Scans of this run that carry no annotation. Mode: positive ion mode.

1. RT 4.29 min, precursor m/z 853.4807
195.1124[3] / 197.0923[4] / 263.1390[28] / 268.1653[8] / 296.1606[44] /
297.1633[4] / 360.1918[100] / 361.1951[12] / 367.2336[4] / 395.2289[37] /
396.2328[5]

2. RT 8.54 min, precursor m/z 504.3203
113.0596[3] / 123.0805[9] / 347.1416[5] / 403.2034[100] / 404.2068[16] /
459.2660[39] / 460.2692[11]

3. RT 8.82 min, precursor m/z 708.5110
439.2026[6] / 495.2658[61] / 496.2691[13] / 551.3281[100] / 552.3314[22] /
607.3909[63] / 608.3942[15] / 663.4532[15] / 664.4579[4]

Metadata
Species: Bacillus sp. OV752
Mass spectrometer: Q Exactive
Medium: R2A
Extract: methanol-water (1:1)
Material: culture supernatant
Strain: Bacillus sp. OV752
Method: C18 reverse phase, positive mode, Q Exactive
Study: Populus trees 153 microbial isolates
